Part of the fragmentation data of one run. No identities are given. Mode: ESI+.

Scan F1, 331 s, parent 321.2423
| m/z | rel. int. |
|---|---|
| 67.055 | 66 |
| 69.070 | 39 |
| 79.055 | 47 |
| 81.070 | 100 |
| 83.086 | 24 |
| 91.055 | 30 |
| 93.070 | 66 |
| 95.086 | 89 |
| 105.070 | 21 |
| 107.086 | 51 |
| 109.101 | 33 |
| 119.086 | 29 |
| 121.101 | 68 |
| 131.085 | 22 |
| 133.101 | 33 |
| 135.117 | 52 |
| 145.101 | 38 |
| 147.117 | 30 |
| 149.132 | 22 |
| 159.117 | 24 |
| 161.133 | 28 |
| 261.221 | 33 |

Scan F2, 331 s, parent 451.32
| m/z | rel. int. |
|---|---|
| 81.070 | 55 |
| 83.086 | 38 |
| 93.070 | 43 |
| 95.086 | 96 |
| 107.086 | 74 |
| 109.101 | 78 |
| 119.086 | 67 |
| 121.101 | 100 |
| 133.101 | 80 |
| 135.117 | 42 |
| 137.096 | 44 |
| 145.101 | 58 |
| 147.117 | 51 |
| 159.117 | 56 |
| 171.117 | 34 |
| 173.132 | 53 |
| 183.118 | 42 |
| 209.132 | 47 |
| 281.190 | 47 |
| 299.201 | 64 |
| 433.310 | 37 |
| 451.319 | 62 |

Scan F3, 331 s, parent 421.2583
| m/z | rel. int. |
|---|---|
| 63.981 | 33 |
| 81.070 | 29 |
| 93.070 | 36 |
| 95.086 | 53 |
| 105.070 | 42 |
| 107.086 | 71 |
| 109.101 | 44 |
| 119.086 | 52 |
| 121.101 | 79 |
| 123.117 | 31 |
| 133.101 | 71 |
| 135.081 | 100 |
| 135.117 | 41 |
| 145.101 | 38 |
| 147.117 | 99 |
| 149.096 | 37 |
| 151.075 | 32 |
| 159.117 | 54 |
| 161.133 | 41 |
| 185.133 | 28 |
| 187.148 | 31 |
| 283.206 | 30 |

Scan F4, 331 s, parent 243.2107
| m/z | rel. int. |
|---|---|
| 55.055 | 12 |
| 69.071 | 10 |
| 81.070 | 35 |
| 93.070 | 17 |
| 95.086 | 72 |
| 97.102 | 20 |
| 105.070 | 24 |
| 107.086 | 20 |
| 109.101 | 26 |
| 119.086 | 30 |
| 121.101 | 20 |
| 133.101 | 34 |
| 135.117 | 24 |
| 145.101 | 15 |
| 147.117 | 55 |
| 149.133 | 25 |
| 159.117 | 23 |
| 161.132 | 39 |
| 173.132 | 33 |
| 187.148 | 34 |
| 201.164 | 13 |
| 243.211 | 100 |

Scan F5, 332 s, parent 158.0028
| m/z | rel. int. |
|---|---|
| 55.935 | 7 |
| 63.950 | 2 |
| 74.938 | 20 |
| 76.933 | 8 |
| 78.998 | 18 |
| 92.948 | 5 |
| 94.944 | 2 |
| 97.008 | 34 |
| 102.092 | 7 |
| 106.992 | 93 |
| 115.964 | 48 |
| 116.961 | 2 |
| 116.972 | 3 |
| 117.960 | 23 |
| 125.003 | 100 |
| 128.951 | 8 |
| 130.008 | 2 |
| 133.975 | 8 |
| 135.945 | 4 |
| 135.970 | 4 |
| 142.078 | 3 |
| 146.961 | 2 |

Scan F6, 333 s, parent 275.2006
| m/z | rel. int. |
|---|---|
| 55.055 | 36 |
| 67.055 | 54 |
| 69.071 | 28 |
| 79.055 | 52 |
| 81.070 | 48 |
| 83.086 | 20 |
| 91.055 | 55 |
| 93.070 | 47 |
| 95.086 | 43 |
| 105.070 | 91 |
| 107.086 | 66 |
| 109.101 | 41 |
| 119.086 | 86 |
| 121.101 | 34 |
| 131.086 | 31 |
| 133.101 | 100 |
| 145.101 | 34 |
| 147.117 | 72 |
| 149.096 | 97 |
| 159.117 | 36 |
| 161.132 | 22 |
| 275.200 | 87 |

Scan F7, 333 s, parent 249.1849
| m/z | rel. int. |
|---|---|
| 69.070 | 8 |
| 83.086 | 5 |
| 95.086 | 8 |
| 107.086 | 8 |
| 109.101 | 7 |
| 119.086 | 9 |
| 121.101 | 6 |
| 133.101 | 8 |
| 135.117 | 5 |
| 139.075 | 6 |
| 147.117 | 15 |
| 153.091 | 9 |
| 161.132 | 4 |
| 165.091 | 7 |
| 167.107 | 6 |
| 179.107 | 6 |
| 189.164 | 14 |
| 193.122 | 8 |
| 203.179 | 17 |
| 207.138 | 5 |
| 231.174 | 10 |
| 249.185 | 100 |

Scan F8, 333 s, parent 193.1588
| m/z | rel. int. |
|---|---|
| 69.070 | 21 |
| 71.050 | 19 |
| 81.070 | 14 |
| 85.065 | 16 |
| 93.070 | 25 |
| 95.049 | 29 |
| 95.086 | 26 |
| 97.102 | 15 |
| 105.070 | 14 |
| 107.086 | 41 |
| 109.065 | 100 |
| 109.101 | 17 |
| 119.086 | 33 |
| 121.101 | 12 |
| 123.117 | 32 |
| 133.101 | 36 |
| 135.117 | 52 |
| 137.096 | 20 |
| 147.117 | 34 |
| 149.132 | 14 |
| 175.148 | 58 |
| 193.159 | 66 |

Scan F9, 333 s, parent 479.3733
| m/z | rel. int. |
|---|---|
| 55.019 | 12 |
| 69.070 | 12 |
| 71.050 | 12 |
| 81.070 | 21 |
| 83.086 | 13 |
| 85.065 | 15 |
| 93.070 | 14 |
| 95.086 | 41 |
| 107.086 | 26 |
| 109.101 | 38 |
| 111.081 | 100 |
| 119.086 | 35 |
| 121.101 | 33 |
| 123.117 | 18 |
| 133.101 | 41 |
| 135.117 | 33 |
| 147.117 | 31 |
| 149.133 | 20 |
| 161.132 | 24 |
| 175.148 | 13 |
| 201.164 | 14 |
| 203.179 | 22 |

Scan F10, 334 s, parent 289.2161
| m/z | rel. int. |
|---|---|
| 81.070 | 22 |
| 93.070 | 17 |
| 95.086 | 54 |
| 107.086 | 37 |
| 109.101 | 43 |
| 119.086 | 11 |
| 121.101 | 58 |
| 123.117 | 23 |
| 133.101 | 25 |
| 135.117 | 72 |
| 145.101 | 9 |
| 147.117 | 33 |
| 149.132 | 30 |
| 159.117 | 17 |
| 161.133 | 16 |
| 173.132 | 26 |
| 187.148 | 27 |
| 193.122 | 11 |
| 201.163 | 10 |
| 219.139 | 11 |
| 243.211 | 100 |
| 289.216 | 26 |

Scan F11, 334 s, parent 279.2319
| m/z | rel. int. |
|---|---|
| 55.055 | 9 |
| 57.071 | 7 |
| 67.055 | 79 |
| 69.070 | 17 |
| 79.055 | 13 |
| 81.070 | 100 |
| 83.086 | 10 |
| 93.070 | 22 |
| 95.086 | 84 |
| 107.086 | 17 |
| 109.101 | 41 |
| 121.101 | 22 |
| 122.104 | 6 |
| 123.117 | 20 |
| 131.085 | 7 |
| 133.101 | 7 |
| 135.117 | 16 |
| 137.132 | 11 |
| 149.023 | 8 |
| 149.132 | 10 |
| 159.117 | 8 |
| 173.132 | 7 |

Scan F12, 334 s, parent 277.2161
| m/z | rel. int. |
|---|---|
| 55.055 | 5 |
| 67.055 | 33 |
| 69.071 | 6 |
| 79.055 | 27 |
| 81.070 | 29 |
| 83.086 | 9 |
| 91.055 | 8 |
| 93.070 | 47 |
| 95.086 | 20 |
| 105.070 | 5 |
| 107.086 | 32 |
| 109.101 | 9 |
| 119.086 | 8 |
| 121.101 | 100 |
| 131.085 | 5 |
| 133.101 | 8 |
| 135.117 | 52 |
| 147.117 | 9 |
| 149.133 | 14 |
| 159.117 | 5 |
| 259.205 | 5 |
| 277.216 | 20 |

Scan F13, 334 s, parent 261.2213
| m/z | rel. int. |
|---|---|
| 81.070 | 94 |
| 93.070 | 40 |
| 95.086 | 92 |
| 97.102 | 89 |
| 105.070 | 44 |
| 107.086 | 54 |
| 109.101 | 50 |
| 119.086 | 41 |
| 121.101 | 54 |
| 133.101 | 39 |
| 135.117 | 62 |
| 147.117 | 100 |
| 149.132 | 57 |
| 159.117 | 39 |
| 161.132 | 78 |
| 163.148 | 30 |
| 173.132 | 42 |
| 179.143 | 55 |
| 187.148 | 34 |
| 203.180 | 33 |
| 243.211 | 88 |
| 261.221 | 79 |

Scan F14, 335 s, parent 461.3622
| m/z | rel. int. |
|---|---|
| 71.050 | 21 |
| 81.070 | 48 |
| 85.065 | 26 |
| 93.070 | 29 |
| 95.086 | 86 |
| 107.086 | 42 |
| 109.101 | 74 |
| 111.081 | 100 |
| 119.086 | 38 |
| 121.101 | 64 |
| 123.117 | 44 |
| 133.101 | 58 |
| 135.117 | 46 |
| 137.096 | 21 |
| 147.117 | 37 |
| 149.132 | 29 |
| 159.117 | 20 |
| 161.132 | 35 |
| 165.127 | 27 |
| 173.132 | 24 |
| 175.148 | 26 |
| 203.179 | 32 |

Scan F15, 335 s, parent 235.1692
| m/z | rel. int. |
|---|---|
| 57.071 | 32 |
| 67.055 | 2 |
| 69.071 | 3 |
| 81.070 | 7 |
| 93.070 | 4 |
| 95.086 | 6 |
| 107.086 | 4 |
| 109.101 | 5 |
| 119.086 | 3 |
| 121.102 | 2 |
| 123.044 | 2 |
| 133.101 | 4 |
| 135.117 | 2 |
| 139.075 | 4 |
| 147.117 | 2 |
| 175.148 | 2 |
| 179.107 | 43 |
| 180.110 | 3 |
| 189.164 | 10 |
| 217.158 | 2 |
| 219.138 | 2 |
| 235.169 | 100 |

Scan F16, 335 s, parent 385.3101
| m/z | rel. int. |
|---|---|
| 69.071 | 16 |
| 81.070 | 39 |
| 93.070 | 22 |
| 95.086 | 100 |
| 105.070 | 18 |
| 107.086 | 44 |
| 109.065 | 22 |
| 109.102 | 41 |
| 119.086 | 43 |
| 121.101 | 32 |
| 123.117 | 55 |
| 133.101 | 28 |
| 135.117 | 24 |
| 145.101 | 20 |
| 147.117 | 19 |
| 149.132 | 16 |
| 159.117 | 29 |
| 161.133 | 26 |
| 173.133 | 19 |
| 179.107 | 24 |
| 179.143 | 34 |
| 201.164 | 32 |

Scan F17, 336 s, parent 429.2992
| m/z | rel. int. |
|---|---|
| 81.071 | 6 |
| 93.070 | 6 |
| 95.086 | 15 |
| 105.070 | 6 |
| 107.086 | 13 |
| 109.102 | 10 |
| 111.081 | 7 |
| 119.086 | 9 |
| 121.101 | 11 |
| 123.117 | 7 |
| 133.101 | 11 |
| 135.117 | 9 |
| 145.101 | 5 |
| 147.117 | 11 |
| 149.133 | 5 |
| 159.118 | 5 |
| 161.096 | 5 |
| 161.133 | 8 |
| 175.148 | 7 |
| 203.143 | 5 |
| 249.149 | 9 |
| 429.298 | 100 |

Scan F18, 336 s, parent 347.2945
| m/z | rel. int. |
|---|---|
| 81.070 | 53 |
| 85.065 | 22 |
| 93.070 | 32 |
| 95.086 | 92 |
| 105.070 | 19 |
| 107.086 | 77 |
| 109.101 | 60 |
| 111.081 | 100 |
| 119.086 | 34 |
| 121.101 | 60 |
| 123.117 | 66 |
| 133.101 | 22 |
| 135.117 | 30 |
| 137.133 | 23 |
| 145.101 | 22 |
| 147.117 | 18 |
| 149.133 | 51 |
| 161.133 | 22 |
| 163.148 | 25 |
| 165.127 | 43 |
| 179.143 | 20 |
| 269.227 | 34 |

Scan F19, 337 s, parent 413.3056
| m/z | rel. int. |
|---|---|
| 63.946 | 30 |
| 81.070 | 37 |
| 93.070 | 37 |
| 95.086 | 79 |
| 107.086 | 78 |
| 109.102 | 57 |
| 119.086 | 62 |
| 121.101 | 74 |
| 133.101 | 77 |
| 135.117 | 44 |
| 145.101 | 54 |
| 147.117 | 100 |
| 149.133 | 35 |
| 159.117 | 56 |
| 161.133 | 61 |
| 163.112 | 33 |
| 173.133 | 34 |
| 177.127 | 47 |
| 187.148 | 42 |
| 189.128 | 43 |
| 189.164 | 30 |
| 205.159 | 45 |

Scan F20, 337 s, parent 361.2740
| m/z | rel. int. |
|---|---|
| 69.071 | 15 |
| 81.070 | 25 |
| 83.086 | 22 |
| 93.070 | 19 |
| 95.086 | 58 |
| 107.086 | 36 |
| 109.102 | 100 |
| 119.086 | 14 |
| 121.102 | 38 |
| 123.117 | 20 |
| 127.112 | 50 |
| 133.101 | 27 |
| 135.117 | 24 |
| 147.117 | 18 |
| 149.133 | 15 |
| 161.133 | 21 |
| 177.164 | 15 |
| 187.148 | 23 |
| 189.164 | 24 |
| 203.180 | 43 |
| 215.143 | 10 |
| 343.263 | 11 |

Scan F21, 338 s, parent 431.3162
| m/z | rel. int. |
|---|---|
| 81.070 | 53 |
| 93.071 | 42 |
| 95.086 | 88 |
| 107.086 | 90 |
| 109.101 | 63 |
| 119.086 | 79 |
| 121.101 | 89 |
| 133.101 | 90 |
| 135.117 | 71 |
| 145.101 | 49 |
| 147.117 | 89 |
| 159.117 | 79 |
| 161.133 | 100 |
| 163.112 | 47 |
| 173.133 | 79 |
| 175.148 | 49 |
| 177.127 | 59 |
| 189.128 | 43 |
| 191.143 | 51 |
| 205.159 | 74 |
| 207.138 | 65 |
| 395.294 | 71 |

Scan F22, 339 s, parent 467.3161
| m/z | rel. int. |
|---|---|
| 69.070 | 62 |
| 81.070 | 40 |
| 93.070 | 37 |
| 95.086 | 100 |
| 107.086 | 69 |
| 109.102 | 79 |
| 111.117 | 27 |
| 119.086 | 55 |
| 121.101 | 58 |
| 123.081 | 27 |
| 123.117 | 47 |
| 133.101 | 52 |
| 135.117 | 45 |
| 145.101 | 47 |
| 147.117 | 37 |
| 159.117 | 36 |
| 161.096 | 28 |
| 173.133 | 27 |
| 187.148 | 38 |
| 267.210 | 30 |
| 449.304 | 27 |
| 467.321 | 85 |

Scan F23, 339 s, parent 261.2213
| m/z | rel. int. |
|---|---|
| 55.055 | 29 |
| 81.070 | 100 |
| 93.070 | 39 |
| 95.086 | 94 |
| 97.102 | 81 |
| 105.070 | 36 |
| 107.086 | 60 |
| 109.102 | 50 |
| 119.086 | 41 |
| 121.101 | 59 |
| 133.101 | 40 |
| 135.117 | 76 |
| 147.117 | 85 |
| 149.132 | 61 |
| 159.117 | 36 |
| 161.132 | 72 |
| 173.132 | 41 |
| 179.143 | 55 |
| 187.148 | 35 |
| 203.179 | 29 |
| 243.211 | 91 |
| 261.221 | 81 |

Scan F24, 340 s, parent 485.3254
| m/z | rel. int. |
|---|---|
| 69.070 | 45 |
| 81.070 | 73 |
| 93.070 | 46 |
| 95.086 | 100 |
| 107.086 | 84 |
| 109.102 | 77 |
| 119.085 | 58 |
| 121.101 | 80 |
| 123.117 | 53 |
| 133.101 | 57 |
| 135.117 | 56 |
| 145.102 | 41 |
| 147.117 | 66 |
| 149.133 | 44 |
| 159.117 | 47 |
| 161.132 | 45 |
| 173.133 | 28 |
| 175.112 | 36 |
| 175.148 | 30 |
| 187.148 | 34 |
| 439.319 | 55 |
| 453.260 | 41 |

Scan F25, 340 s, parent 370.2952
| m/z | rel. int. |
|---|---|
| 56.050 | 3 |
| 60.045 | 12 |
| 67.055 | 4 |
| 68.050 | 5 |
| 69.070 | 3 |
| 72.045 | 3 |
| 74.061 | 93 |
| 81.070 | 5 |
| 83.086 | 3 |
| 86.060 | 5 |
| 93.070 | 3 |
| 94.066 | 4 |
| 95.086 | 6 |
| 98.060 | 3 |
| 102.055 | 4 |
| 107.086 | 3 |
| 109.101 | 3 |
| 116.071 | 100 |
| 121.101 | 4 |
| 262.252 | 3 |
| 280.263 | 3 |
| 292.263 | 8 |

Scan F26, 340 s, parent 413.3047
| m/z | rel. int. |
|---|---|
| 69.070 | 41 |
| 81.070 | 88 |
| 93.070 | 50 |
| 95.086 | 100 |
| 105.070 | 46 |
| 107.086 | 89 |
| 109.101 | 83 |
| 119.086 | 73 |
| 121.101 | 95 |
| 123.117 | 44 |
| 133.101 | 82 |
| 135.117 | 57 |
| 145.101 | 47 |
| 147.117 | 92 |
| 149.132 | 39 |
| 159.117 | 54 |
| 161.132 | 46 |
| 173.133 | 34 |
| 177.127 | 39 |
| 187.148 | 44 |
| 189.128 | 43 |
| 205.158 | 34 |

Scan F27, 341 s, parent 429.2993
| m/z | rel. int. |
|---|---|
| 81.070 | 50 |
| 93.070 | 32 |
| 95.086 | 100 |
| 107.086 | 52 |
| 109.102 | 57 |
| 119.086 | 54 |
| 121.101 | 76 |
| 133.101 | 49 |
| 135.117 | 51 |
| 147.117 | 36 |
| 149.132 | 38 |
| 165.091 | 57 |
| 173.132 | 60 |
| 175.148 | 47 |
| 183.102 | 49 |
| 187.148 | 34 |
| 201.127 | 43 |
| 203.143 | 34 |
| 215.143 | 98 |
| 233.154 | 68 |
| 411.288 | 45 |
| 429.302 | 39 |

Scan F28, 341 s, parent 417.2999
| m/z | rel. int. |
|---|---|
| 81.070 | 33 |
| 85.065 | 24 |
| 93.070 | 28 |
| 95.086 | 80 |
| 101.024 | 23 |
| 107.086 | 55 |
| 109.101 | 95 |
| 111.044 | 100 |
| 119.086 | 46 |
| 121.101 | 66 |
| 133.101 | 72 |
| 135.117 | 36 |
| 145.101 | 22 |
| 147.117 | 37 |
| 149.132 | 25 |
| 159.117 | 27 |
| 161.133 | 27 |
| 163.112 | 24 |
| 175.112 | 24 |
| 187.148 | 31 |
| 189.164 | 32 |
| 193.122 | 24 |

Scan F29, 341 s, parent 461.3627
| m/z | rel. int. |
|---|---|
| 63.985 | 23 |
| 69.071 | 24 |
| 81.070 | 50 |
| 85.065 | 23 |
| 93.070 | 23 |
| 95.086 | 87 |
| 107.086 | 48 |
| 109.101 | 82 |
| 111.081 | 100 |
| 119.086 | 42 |
| 121.101 | 62 |
| 123.117 | 44 |
| 133.101 | 60 |
| 135.117 | 46 |
| 137.096 | 23 |
| 147.117 | 41 |
| 149.132 | 36 |
| 161.132 | 34 |
| 165.127 | 30 |
| 173.132 | 20 |
| 175.148 | 23 |
| 203.179 | 26 |

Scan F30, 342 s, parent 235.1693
| m/z | rel. int. |
|---|---|
| 57.071 | 22 |
| 67.055 | 12 |
| 69.071 | 34 |
| 79.055 | 13 |
| 81.070 | 20 |
| 93.070 | 37 |
| 95.086 | 21 |
| 105.070 | 16 |
| 107.086 | 17 |
| 109.101 | 10 |
| 119.086 | 16 |
| 121.101 | 11 |
| 125.060 | 10 |
| 133.101 | 32 |
| 139.075 | 100 |
| 147.117 | 11 |
| 151.075 | 49 |
| 161.096 | 9 |
| 165.091 | 18 |
| 179.107 | 28 |
| 189.163 | 14 |
| 235.169 | 66 |

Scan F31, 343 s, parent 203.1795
| m/z | rel. int. |
|---|---|
| 67.055 | 8 |
| 69.070 | 12 |
| 81.070 | 47 |
| 84.960 | 26 |
| 91.055 | 7 |
| 93.070 | 15 |
| 95.086 | 56 |
| 105.070 | 36 |
| 107.086 | 26 |
| 109.101 | 41 |
| 119.086 | 56 |
| 121.101 | 20 |
| 123.117 | 11 |
| 133.101 | 44 |
| 135.117 | 6 |
| 147.117 | 100 |
| 148.120 | 7 |
| 161.096 | 13 |
| 161.132 | 28 |
| 162.974 | 8 |
| 175.148 | 10 |
| 203.179 | 100 |

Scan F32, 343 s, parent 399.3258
| m/z | rel. int. |
|---|---|
| 69.070 | 19 |
| 81.070 | 41 |
| 85.065 | 21 |
| 93.070 | 23 |
| 95.086 | 68 |
| 107.086 | 46 |
| 109.101 | 50 |
| 111.081 | 100 |
| 113.096 | 20 |
| 119.086 | 29 |
| 121.101 | 58 |
| 123.117 | 24 |
| 133.101 | 42 |
| 135.117 | 35 |
| 145.101 | 22 |
| 147.117 | 32 |
| 149.132 | 22 |
| 159.117 | 25 |
| 161.132 | 29 |
| 165.127 | 21 |
| 173.133 | 18 |
| 175.148 | 22 |

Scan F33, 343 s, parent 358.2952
| m/z | rel. int. |
|---|---|
| 55.055 | 7 |
| 57.071 | 7 |
| 60.045 | 100 |
| 67.055 | 14 |
| 69.070 | 10 |
| 79.055 | 9 |
| 81.034 | 6 |
| 81.070 | 19 |
| 83.086 | 8 |
| 91.055 | 8 |
| 93.070 | 10 |
| 95.086 | 23 |
| 102.055 | 13 |
| 105.070 | 7 |
| 107.086 | 8 |
| 109.101 | 12 |
| 119.086 | 15 |
| 121.101 | 11 |
| 133.101 | 13 |
| 147.117 | 7 |
| 262.253 | 54 |
| 280.263 | 30 |

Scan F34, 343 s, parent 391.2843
| m/z | rel. int. |
|---|---|
| 57.071 | 13 |
| 67.055 | 4 |
| 69.070 | 4 |
| 71.086 | 14 |
| 81.070 | 6 |
| 85.065 | 86 |
| 93.070 | 6 |
| 95.086 | 9 |
| 105.070 | 5 |
| 107.086 | 8 |
| 109.102 | 7 |
| 111.081 | 13 |
| 119.085 | 6 |
| 121.101 | 7 |
| 123.117 | 3 |
| 133.101 | 5 |
| 135.117 | 6 |
| 145.101 | 4 |
| 147.117 | 4 |
| 149.023 | 100 |
| 150.027 | 4 |
| 159.116 | 4 |

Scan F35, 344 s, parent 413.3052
| m/z | rel. int. |
|---|---|
| 81.070 | 49 |
| 93.070 | 46 |
| 95.086 | 100 |
| 107.086 | 85 |
| 109.101 | 75 |
| 119.086 | 64 |
| 121.101 | 87 |
| 133.101 | 76 |
| 135.080 | 36 |
| 135.117 | 70 |
| 145.101 | 51 |
| 147.117 | 77 |
| 149.132 | 37 |
| 159.117 | 61 |
| 161.132 | 63 |
| 173.132 | 48 |
| 177.127 | 42 |
| 187.148 | 39 |
| 189.128 | 51 |
| 317.178 | 60 |
| 335.189 | 41 |
| 395.294 | 37 |

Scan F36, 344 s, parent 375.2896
| m/z | rel. int. |
|---|---|
| 71.050 | 13 |
| 81.070 | 21 |
| 85.065 | 18 |
| 93.070 | 20 |
| 95.086 | 67 |
| 97.065 | 11 |
| 107.086 | 32 |
| 109.101 | 55 |
| 111.081 | 100 |
| 119.086 | 22 |
| 121.101 | 30 |
| 123.117 | 21 |
| 133.101 | 30 |
| 135.117 | 67 |
| 147.117 | 19 |
| 149.133 | 24 |
| 151.112 | 20 |
| 161.132 | 16 |
| 165.127 | 27 |
| 177.127 | 35 |
| 179.143 | 21 |
| 195.138 | 52 |

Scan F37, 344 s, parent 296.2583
| m/z | rel. int. |
|---|---|
| 55.019 | 29 |
| 55.055 | 32 |
| 57.071 | 83 |
| 67.055 | 79 |
| 69.071 | 98 |
| 71.086 | 35 |
| 79.055 | 31 |
| 81.070 | 100 |
| 83.086 | 56 |
| 93.070 | 61 |
| 95.086 | 89 |
| 97.065 | 19 |
| 97.102 | 27 |
| 107.086 | 62 |
| 109.101 | 72 |
| 119.086 | 23 |
| 121.101 | 52 |
| 123.117 | 27 |
| 133.101 | 18 |
| 135.117 | 76 |
| 149.132 | 17 |
| 153.127 | 91 |

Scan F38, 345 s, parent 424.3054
| m/z | rel. int. |
|---|---|
| 57.071 | 35 |
| 69.071 | 43 |
| 81.070 | 28 |
| 83.086 | 15 |
| 95.086 | 61 |
| 107.086 | 36 |
| 109.101 | 71 |
| 113.060 | 31 |
| 115.076 | 32 |
| 121.101 | 100 |
| 123.117 | 30 |
| 133.101 | 18 |
| 135.117 | 59 |
| 137.096 | 15 |
| 137.132 | 79 |
| 149.133 | 25 |
| 151.148 | 27 |
| 155.107 | 27 |
| 177.127 | 26 |
| 191.143 | 29 |
| 191.179 | 17 |
| 195.138 | 15 |

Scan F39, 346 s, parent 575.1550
| m/z | rel. int. |
|---|---|
| 63.950 | 6 |
| 63.953 | 5 |
| 81.070 | 6 |
| 109.065 | 4 |
| 179.070 | 5 |
| 213.055 | 4 |
| 361.070 | 62 |
| 362.075 | 9 |
| 387.049 | 39 |
| 388.052 | 4 |
| 389.065 | 4 |
| 405.060 | 100 |
| 406.064 | 10 |
| 441.060 | 5 |
| 451.116 | 6 |
| 469.128 | 13 |
| 479.112 | 30 |
| 480.119 | 4 |
| 497.123 | 50 |
| 498.126 | 7 |
| 501.079 | 4 |
| 515.133 | 10 |

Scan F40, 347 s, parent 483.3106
| m/z | rel. int. |
|---|---|
| 65.075 | 16 |
| 69.070 | 19 |
| 81.071 | 21 |
| 95.086 | 35 |
| 107.086 | 26 |
| 109.102 | 38 |
| 119.086 | 29 |
| 121.101 | 29 |
| 125.060 | 30 |
| 133.101 | 27 |
| 135.117 | 24 |
| 139.076 | 17 |
| 145.102 | 17 |
| 147.117 | 24 |
| 159.117 | 17 |
| 161.133 | 20 |
| 187.148 | 34 |
| 191.106 | 22 |
| 205.159 | 21 |
| 215.143 | 100 |
| 233.153 | 80 |
| 483.306 | 27 |

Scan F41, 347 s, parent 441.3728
| m/z | rel. int. |
|---|---|
| 63.931 | 29 |
| 69.070 | 28 |
| 81.070 | 51 |
| 93.070 | 36 |
| 95.086 | 92 |
| 107.086 | 65 |
| 109.101 | 100 |
| 119.086 | 56 |
| 121.101 | 90 |
| 123.117 | 53 |
| 133.101 | 73 |
| 135.117 | 73 |
| 147.117 | 64 |
| 149.132 | 90 |
| 159.117 | 44 |
| 161.132 | 64 |
| 163.148 | 36 |
| 175.148 | 35 |
| 189.164 | 46 |
| 203.179 | 42 |
| 205.159 | 35 |
| 217.195 | 41 |

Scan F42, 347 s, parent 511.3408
| m/z | rel. int. |
|---|---|
| 69.070 | 71 |
| 81.070 | 43 |
| 95.086 | 91 |
| 107.086 | 48 |
| 109.102 | 63 |
| 119.086 | 49 |
| 121.101 | 73 |
| 123.117 | 27 |
| 127.112 | 40 |
| 133.101 | 50 |
| 135.117 | 42 |
| 147.117 | 28 |
| 159.117 | 34 |
| 173.133 | 34 |
| 187.148 | 34 |
| 189.164 | 27 |
| 213.127 | 26 |
| 219.138 | 26 |
| 231.138 | 33 |
| 433.310 | 34 |
| 451.321 | 55 |
| 511.335 | 100 |

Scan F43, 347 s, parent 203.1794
| m/z | rel. int. |
|---|---|
| 55.055 | 6 |
| 67.055 | 7 |
| 69.070 | 14 |
| 81.070 | 32 |
| 84.960 | 19 |
| 91.055 | 10 |
| 93.070 | 13 |
| 95.086 | 56 |
| 105.070 | 56 |
| 107.086 | 27 |
| 109.101 | 47 |
| 119.086 | 41 |
| 121.101 | 23 |
| 123.117 | 12 |
| 133.101 | 49 |
| 135.117 | 6 |
| 147.117 | 96 |
| 148.120 | 7 |
| 161.132 | 35 |
| 175.148 | 17 |
| 180.984 | 5 |
| 203.179 | 100 |

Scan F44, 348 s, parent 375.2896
| m/z | rel. int. |
|---|---|
| 71.050 | 13 |
| 81.070 | 26 |
| 85.065 | 22 |
| 93.070 | 25 |
| 95.086 | 65 |
| 107.086 | 32 |
| 109.101 | 54 |
| 111.081 | 100 |
| 119.086 | 23 |
| 121.101 | 29 |
| 123.117 | 18 |
| 133.101 | 27 |
| 135.117 | 59 |
| 147.117 | 21 |
| 149.132 | 26 |
| 151.112 | 20 |
| 161.132 | 18 |
| 163.148 | 14 |
| 165.127 | 32 |
| 177.127 | 32 |
| 179.143 | 24 |
| 195.138 | 58 |

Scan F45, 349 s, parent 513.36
| m/z | rel. int. |
|---|---|
| 69.071 | 26 |
| 81.070 | 24 |
| 93.070 | 19 |
| 95.086 | 100 |
| 107.086 | 27 |
| 109.102 | 38 |
| 119.086 | 28 |
| 121.102 | 44 |
| 123.117 | 21 |
| 133.101 | 24 |
| 135.117 | 27 |
| 147.117 | 26 |
| 159.117 | 21 |
| 175.112 | 21 |
| 187.148 | 17 |
| 189.164 | 19 |
| 381.243 | 48 |
| 382.247 | 25 |
| 398.280 | 21 |
| 439.321 | 28 |
| 453.294 | 18 |
| 513.361 | 84 |

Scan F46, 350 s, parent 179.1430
| m/z | rel. int. |
|---|---|
| 55.055 | 25 |
| 67.055 | 83 |
| 69.071 | 17 |
| 79.055 | 57 |
| 81.034 | 19 |
| 81.070 | 100 |
| 83.050 | 37 |
| 83.086 | 24 |
| 91.055 | 45 |
| 93.070 | 48 |
| 95.086 | 89 |
| 97.065 | 40 |
| 105.070 | 30 |
| 107.086 | 15 |
| 109.101 | 19 |
| 111.081 | 12 |
| 113.096 | 13 |
| 119.086 | 50 |
| 133.101 | 36 |
| 155.975 | 13 |
| 161.133 | 27 |
| 179.143 | 85 |

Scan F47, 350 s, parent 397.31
| m/z | rel. int. |
|---|---|
| 81.070 | 50 |
| 93.070 | 40 |
| 95.086 | 94 |
| 107.086 | 70 |
| 109.102 | 73 |
| 119.086 | 58 |
| 121.101 | 72 |
| 123.117 | 39 |
| 125.096 | 100 |
| 133.101 | 95 |
| 135.117 | 61 |
| 145.101 | 32 |
| 147.117 | 68 |
| 149.133 | 35 |
| 159.117 | 40 |
| 161.132 | 48 |
| 175.148 | 33 |
| 189.164 | 42 |
| 191.180 | 32 |
| 201.164 | 31 |
| 215.179 | 32 |
| 397.312 | 35 |

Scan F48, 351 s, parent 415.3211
| m/z | rel. int. |
|---|---|
| 69.070 | 32 |
| 81.070 | 59 |
| 85.065 | 35 |
| 93.070 | 33 |
| 95.086 | 86 |
| 107.086 | 78 |
| 109.102 | 100 |
| 119.086 | 48 |
| 121.101 | 86 |
| 123.117 | 42 |
| 125.096 | 36 |
| 133.101 | 81 |
| 135.117 | 75 |
| 145.101 | 27 |
| 147.117 | 62 |
| 149.133 | 41 |
| 159.117 | 36 |
| 161.133 | 46 |
| 163.148 | 36 |
| 175.148 | 36 |
| 189.164 | 28 |
| 191.180 | 37 |

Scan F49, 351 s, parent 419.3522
| m/z | rel. int. |
|---|---|
| 71.050 | 15 |
| 81.070 | 26 |
| 85.065 | 22 |
| 93.070 | 15 |
| 95.086 | 60 |
| 107.086 | 31 |
| 109.101 | 50 |
| 111.081 | 100 |
| 119.086 | 26 |
| 121.101 | 41 |
| 123.117 | 30 |
| 133.101 | 53 |
| 135.117 | 46 |
| 137.132 | 13 |
| 147.117 | 28 |
| 149.132 | 21 |
| 161.132 | 25 |
| 163.148 | 14 |
| 165.128 | 28 |
| 177.164 | 14 |
| 179.143 | 18 |
| 203.179 | 19 |

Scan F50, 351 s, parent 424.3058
| m/z | rel. int. |
|---|---|
| 57.071 | 33 |
| 69.070 | 48 |
| 76.040 | 14 |
| 81.070 | 34 |
| 83.086 | 15 |
| 95.086 | 61 |
| 107.086 | 32 |
| 109.101 | 67 |
| 113.060 | 40 |
| 115.076 | 34 |
| 121.101 | 100 |
| 123.117 | 35 |
| 133.101 | 14 |
| 135.117 | 62 |
| 137.096 | 17 |
| 137.132 | 84 |
| 149.132 | 22 |
| 151.148 | 26 |
| 155.106 | 18 |
| 177.127 | 23 |
| 191.143 | 33 |
| 191.179 | 16 |

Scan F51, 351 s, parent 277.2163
| m/z | rel. int. |
|---|---|
| 55.055 | 17 |
| 67.055 | 37 |
| 69.071 | 27 |
| 71.086 | 32 |
| 79.055 | 56 |
| 81.070 | 61 |
| 83.086 | 17 |
| 91.055 | 17 |
| 93.070 | 100 |
| 95.086 | 43 |
| 99.081 | 16 |
| 105.070 | 22 |
| 107.086 | 78 |
| 109.101 | 20 |
| 119.086 | 19 |
| 121.101 | 67 |
| 133.101 | 18 |
| 135.117 | 77 |
| 149.132 | 26 |
| 151.112 | 16 |
| 235.169 | 37 |
| 277.216 | 31 |

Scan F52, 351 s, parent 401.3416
| m/z | rel. int. |
|---|---|
| 69.070 | 22 |
| 71.050 | 25 |
| 81.070 | 48 |
| 83.086 | 22 |
| 85.065 | 25 |
| 93.070 | 27 |
| 95.086 | 100 |
| 107.086 | 48 |
| 109.101 | 84 |
| 111.081 | 92 |
| 119.086 | 38 |
| 121.101 | 59 |
| 123.117 | 49 |
| 133.101 | 56 |
| 135.117 | 46 |
| 137.132 | 20 |
| 147.117 | 36 |
| 149.132 | 31 |
| 161.132 | 31 |
| 165.127 | 44 |
| 175.148 | 25 |
| 179.143 | 23 |

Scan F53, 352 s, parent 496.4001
| m/z | rel. int. |
|---|---|
| 63.886 | 16 |
| 63.890 | 17 |
| 81.071 | 14 |
| 85.065 | 15 |
| 95.086 | 32 |
| 107.086 | 14 |
| 109.101 | 35 |
| 111.081 | 100 |
| 119.086 | 13 |
| 121.102 | 21 |
| 123.117 | 15 |
| 133.101 | 31 |
| 135.117 | 26 |
| 147.117 | 18 |
| 149.132 | 16 |
| 161.133 | 18 |
| 163.148 | 12 |
| 165.128 | 21 |
| 175.149 | 13 |
| 177.164 | 16 |
| 179.144 | 17 |
| 203.180 | 15 |

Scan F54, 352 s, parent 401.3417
| m/z | rel. int. |
|---|---|
| 69.071 | 23 |
| 71.050 | 27 |
| 81.070 | 45 |
| 83.086 | 21 |
| 85.065 | 26 |
| 93.070 | 26 |
| 95.086 | 100 |
| 107.086 | 45 |
| 109.102 | 80 |
| 111.081 | 85 |
| 119.086 | 35 |
| 121.101 | 59 |
| 123.117 | 48 |
| 133.101 | 55 |
| 135.117 | 45 |
| 147.117 | 33 |
| 149.133 | 30 |
| 159.117 | 18 |
| 161.133 | 29 |
| 165.128 | 39 |
| 175.148 | 22 |
| 179.143 | 19 |

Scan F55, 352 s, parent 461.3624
| m/z | rel. int. |
|---|---|
| 69.071 | 26 |
| 81.070 | 45 |
| 83.086 | 18 |
| 85.065 | 37 |
| 93.070 | 24 |
| 95.086 | 100 |
| 105.070 | 19 |
| 107.086 | 50 |
| 109.102 | 66 |
| 111.081 | 76 |
| 119.086 | 41 |
| 121.101 | 43 |
| 123.117 | 42 |
| 133.101 | 76 |
| 135.117 | 49 |
| 137.133 | 24 |
| 147.117 | 41 |
| 149.133 | 35 |
| 161.133 | 32 |
| 163.149 | 21 |
| 175.148 | 20 |
| 201.164 | 33 |

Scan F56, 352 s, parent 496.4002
| m/z | rel. int. |
|---|---|
| 81.070 | 15 |
| 85.065 | 16 |
| 93.070 | 11 |
| 95.086 | 40 |
| 107.086 | 23 |
| 109.101 | 40 |
| 111.081 | 100 |
| 119.086 | 20 |
| 121.101 | 28 |
| 123.117 | 23 |
| 133.101 | 33 |
| 135.117 | 28 |
| 147.117 | 21 |
| 149.132 | 16 |
| 161.133 | 18 |
| 163.148 | 12 |
| 165.128 | 17 |
| 175.148 | 11 |
| 177.163 | 11 |
| 179.143 | 12 |
| 189.164 | 11 |
| 203.180 | 12 |

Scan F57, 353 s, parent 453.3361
| m/z | rel. int. |
|---|---|
| 81.070 | 57 |
| 93.070 | 34 |
| 95.086 | 99 |
| 107.086 | 81 |
| 109.101 | 94 |
| 119.086 | 63 |
| 121.101 | 85 |
| 123.117 | 47 |
| 133.101 | 65 |
| 135.117 | 46 |
| 145.101 | 43 |
| 147.117 | 45 |
| 159.117 | 44 |
| 161.132 | 45 |
| 173.133 | 40 |
| 175.148 | 42 |
| 185.133 | 38 |
| 187.148 | 44 |
| 201.164 | 39 |
| 217.159 | 38 |
| 289.216 | 100 |
| 435.331 | 35 |

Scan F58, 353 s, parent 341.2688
| m/z | rel. int. |
|---|---|
| 55.055 | 43 |
| 57.071 | 27 |
| 67.055 | 28 |
| 69.071 | 100 |
| 71.086 | 19 |
| 81.070 | 58 |
| 83.086 | 72 |
| 91.055 | 12 |
| 93.070 | 17 |
| 95.086 | 55 |
| 97.102 | 51 |
| 105.070 | 11 |
| 107.086 | 21 |
| 109.101 | 39 |
| 111.117 | 14 |
| 119.086 | 23 |
| 121.101 | 19 |
| 123.117 | 15 |
| 133.101 | 25 |
| 135.117 | 12 |
| 147.117 | 22 |
| 161.132 | 12 |

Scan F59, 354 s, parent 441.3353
| m/z | rel. int. |
|---|---|
| 69.070 | 17 |
| 81.070 | 21 |
| 83.086 | 14 |
| 93.070 | 14 |
| 95.086 | 37 |
| 107.086 | 27 |
| 109.101 | 31 |
| 119.086 | 21 |
| 121.101 | 32 |
| 123.117 | 18 |
| 133.101 | 46 |
| 135.117 | 22 |
| 145.101 | 14 |
| 147.117 | 16 |
| 149.132 | 13 |
| 159.117 | 15 |
| 161.132 | 11 |
| 173.132 | 14 |
| 187.148 | 12 |
| 269.190 | 25 |
| 301.216 | 18 |
| 441.335 | 100 |

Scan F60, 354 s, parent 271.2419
| m/z | rel. int. |
|---|---|
| 69.070 | 14 |
| 81.070 | 31 |
| 95.086 | 51 |
| 105.070 | 17 |
| 107.086 | 30 |
| 109.101 | 81 |
| 119.086 | 20 |
| 121.101 | 30 |
| 123.117 | 30 |
| 133.101 | 22 |
| 135.117 | 17 |
| 147.117 | 27 |
| 149.132 | 41 |
| 161.132 | 44 |
| 163.148 | 49 |
| 173.132 | 13 |
| 175.148 | 38 |
| 187.148 | 15 |
| 189.164 | 16 |
| 201.164 | 30 |
| 215.179 | 35 |
| 271.242 | 100 |

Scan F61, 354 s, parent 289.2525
| m/z | rel. int. |
|---|---|
| 67.055 | 8 |
| 69.070 | 11 |
| 81.070 | 26 |
| 93.070 | 12 |
| 95.086 | 26 |
| 107.086 | 22 |
| 109.101 | 31 |
| 119.086 | 7 |
| 121.101 | 17 |
| 123.081 | 7 |
| 123.117 | 44 |
| 133.101 | 8 |
| 135.117 | 15 |
| 137.132 | 8 |
| 147.117 | 9 |
| 149.132 | 43 |
| 161.132 | 9 |
| 163.148 | 100 |
| 175.148 | 9 |
| 179.143 | 8 |
| 271.241 | 9 |
| 289.252 | 16 |

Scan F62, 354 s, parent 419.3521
| m/z | rel. int. |
|---|---|
| 69.071 | 22 |
| 71.050 | 20 |
| 81.070 | 39 |
| 83.086 | 19 |
| 85.065 | 21 |
| 93.070 | 31 |
| 95.086 | 100 |
| 105.070 | 22 |
| 107.086 | 55 |
| 109.102 | 74 |
| 111.081 | 83 |
| 119.086 | 55 |
| 121.101 | 61 |
| 123.117 | 36 |
| 133.101 | 53 |
| 135.117 | 52 |
| 147.117 | 54 |
| 149.133 | 25 |
| 161.133 | 40 |
| 165.128 | 18 |
| 175.148 | 21 |
| 203.180 | 33 |

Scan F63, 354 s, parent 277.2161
| m/z | rel. int. |
|---|---|
| 55.055 | 15 |
| 67.055 | 29 |
| 69.071 | 21 |
| 71.086 | 12 |
| 79.055 | 50 |
| 81.070 | 45 |
| 83.086 | 12 |
| 91.055 | 14 |
| 93.070 | 100 |
| 95.086 | 35 |
| 105.070 | 16 |
| 107.086 | 57 |
| 109.101 | 14 |
| 119.086 | 18 |
| 121.101 | 38 |
| 133.101 | 17 |
| 135.117 | 35 |
| 147.117 | 14 |
| 149.133 | 24 |
| 161.133 | 12 |
| 235.170 | 12 |
| 277.217 | 16 |

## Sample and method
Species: Euphorbiaceae
MS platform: Q-Exactive Plus
Preparation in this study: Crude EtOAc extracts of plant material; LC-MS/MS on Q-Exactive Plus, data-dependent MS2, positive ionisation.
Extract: ethyl acetate
Material: plant crude extract
Method: Q-Exactive Plus, ddMS2, positive mode
Setting: New Caledonia
Study: New Caledonian Euphorbiaceae part2
